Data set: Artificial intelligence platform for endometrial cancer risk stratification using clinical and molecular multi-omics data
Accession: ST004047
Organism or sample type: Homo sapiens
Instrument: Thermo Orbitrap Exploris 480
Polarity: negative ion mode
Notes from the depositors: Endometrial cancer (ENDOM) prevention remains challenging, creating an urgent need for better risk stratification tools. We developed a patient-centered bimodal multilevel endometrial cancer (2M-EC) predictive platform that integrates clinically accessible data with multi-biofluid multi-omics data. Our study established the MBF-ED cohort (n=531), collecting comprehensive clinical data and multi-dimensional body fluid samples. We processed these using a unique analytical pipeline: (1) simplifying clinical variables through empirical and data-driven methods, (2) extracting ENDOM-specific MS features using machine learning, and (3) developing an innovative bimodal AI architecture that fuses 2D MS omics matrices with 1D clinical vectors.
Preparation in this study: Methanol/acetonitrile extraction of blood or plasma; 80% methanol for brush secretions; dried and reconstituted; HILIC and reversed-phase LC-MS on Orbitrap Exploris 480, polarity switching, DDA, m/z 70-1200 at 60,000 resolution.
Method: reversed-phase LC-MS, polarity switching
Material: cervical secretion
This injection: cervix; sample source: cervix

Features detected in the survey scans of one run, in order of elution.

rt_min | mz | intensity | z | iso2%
5.55 | 795.891 | 4.0e5 | 2 | -
5.56 | 145.087 | 7.8e5 | - | -
5.58 | 539.249 | 1.9e6 | 1 | -
5.58 | 228.070 | 1.0e6 | - | -
5.59 | 96.970 | 9.6e5 | - | -
5.59 | 576.249 | 5.2e5 | 1 | -
5.60 | 174.002 | 1.3e6 | - | -
5.60 | 840.425 | 5.8e5 | 2 | -
5.60 | 273.171 | 5.3e5 | - | -
5.61 | 385.169 | 6.4e5 | 1 | 18
5.62 | 525.270 | 6.0e5 | 1 | -
5.62 | 150.002 | 5.7e5 | - | -
5.64 | 789.361 | 8.3e5 | 1 | 14
5.64 | 253.106 | 6.9e5 | - | -
5.64 | 236.127 | 4.0e5 | - | -
5.65 | 329.176 | 6.0e5 | 1 | -
5.65 | 178.051 | 3.7e5 | - | -
5.66 | 96.970 | 1.1e6 | - | -
5.66 | 162.056 | 6.5e5 | - | -
5.68 | 313.119 | 4.3e5 | - | -
5.69 | 242.988 | 1.2e6 | 1 | 33
5.70 | 199.007 | 6.4e5 | - | -
5.71 | 355.224 | 9.4e5 | 1 | -
5.71 | 73.029 | 7.5e5 | - | -
5.71 | 225.113 | 4.2e5 | - | -
5.72 | 185.118 | 6.4e5 | - | -
5.72 | 169.087 | 3.6e5 | - | -
5.73 | 481.244 | 6.8e5 | 1 | -
5.73 | 628.346 | 3.4e5 | 1 | -
5.75 | 665.387 | 3.4e5 | 1 | -
5.76 | 387.149 | 6.1e5 | 1 | 50
5.76 | 397.177 | 3.5e5 | - | -
5.77 | 411.193 | 3.3e6 | 1 | 4
5.77 | 351.172 | 3.2e6 | 1 | 4
5.77 | 83.025 | 1.9e6 | - | -
5.77 | 223.028 | 1.3e6 | - | -
5.77 | 414.168 | 1.3e6 | 1 | -
5.77 | 433.175 | 6.6e5 | 1 | -
5.77 | 273.195 | 5.8e5 | - | -
5.77 | 493.197 | 4.7e5 | - | -
5.77 | 486.264 | 4.0e5 | - | -
5.77 | 211.097 | 3.5e5 | - | -
5.78 | 270.075 | 1.9e6 | 1 | -
5.78 | 210.053 | 1.4e6 | - | -
5.78 | 103.040 | 1.3e6 | - | -
5.78 | 73.029 | 6.9e5 | - | -
5.78 | 116.050 | 5.7e5 | - | -
5.78 | 292.056 | 4.2e5 | - | -
5.78 | 345.185 | 3.5e5 | - | -
5.79 | 96.970 | 1.0e6 | - | -
5.84 | 387.238 | 5.8e5 | 1 | -
5.86 | 227.108 | 2.1e6 | 1 | -
5.86 | 301.144 | 1.5e6 | 1 | -
5.86 | 411.158 | 1.2e6 | 1 | 28
5.86 | 375.181 | 1.0e6 | 1 | -
5.86 | 421.187 | 9.9e5 | - | -
5.86 | 224.056 | 4.4e5 | - | -
5.87 | 250.112 | 5.6e5 | - | -
5.87 | 141.020 | 4.6e5 | - | -
5.88 | 159.103 | 1.1e6 | - | -
5.88 | 331.059 | 5.1e5 | - | -
5.88 | 241.107 | 4.3e5 | - | -
5.89 | 323.234 | 5.9e5 | - | -
5.89 | 244.080 | 3.3e5 | - | -
5.90 | 223.095 | 8.3e5 | - | -
5.90 | 365.197 | 7.4e5 | 1 | -
5.90 | 447.253 | 6.1e5 | 1 | -
5.90 | 241.051 | 5.3e5 | - | -
5.90 | 239.078 | 3.5e5 | - | -
5.91 | 149.061 | 8.2e5 | - | -
5.92 | 165.979 | 5.0e5 | - | -
5.93 | 269.139 | 4.3e5 | - | -
5.93 | 213.113 | 4.2e5 | - | -
5.94 | 429.243 | 9.2e5 | 1 | -
5.96 | 241.054 | 5.7e5 | - | -
5.96 | 351.217 | 3.5e5 | - | -
5.97 | 383.153 | 1.4e6 | 1 | -
5.98 | 541.265 | 6.3e5 | 1 | -
5.98 | 313.129 | 3.8e5 | - | -
5.98 | 653.283 | 3.6e5 | 2 | -
5.98 | 437.150 | 3.6e5 | - | -
5.99 | 115.076 | 3.2e6 | - | -
5.99 | 319.140 | 2.0e6 | 1 | -
5.99 | 187.134 | 9.3e5 | - | -
5.99 | 132.923 | 8.1e5 | - | -
5.99 | 135.045 | 6.8e5 | - | -
5.99 | 367.212 | 5.3e5 | - | -
5.99 | 793.412 | 4.9e5 | 2 | -
5.99 | 401.143 | 4.3e5 | - | -
6.00 | 169.123 | 7.9e5 | - | -
6.00 | 101.061 | 7.7e5 | - | -
6.01 | 633.317 | 6.9e5 | 1 | -
6.01 | 250.142 | 4.5e5 | - | -
6.01 | 210.150 | 4.5e5 | - | -
6.02 | 299.026 | 8.3e5 | 1 | -
6.02 | 165.056 | 3.7e5 | - | -
6.03 | 615.306 | 1.9e6 | 1 | -
6.03 | 328.249 | 1.5e6 | 1 | -
6.03 | 372.196 | 1.2e6 | 1 | -
6.03 | 73.029 | 6.8e5 | - | -
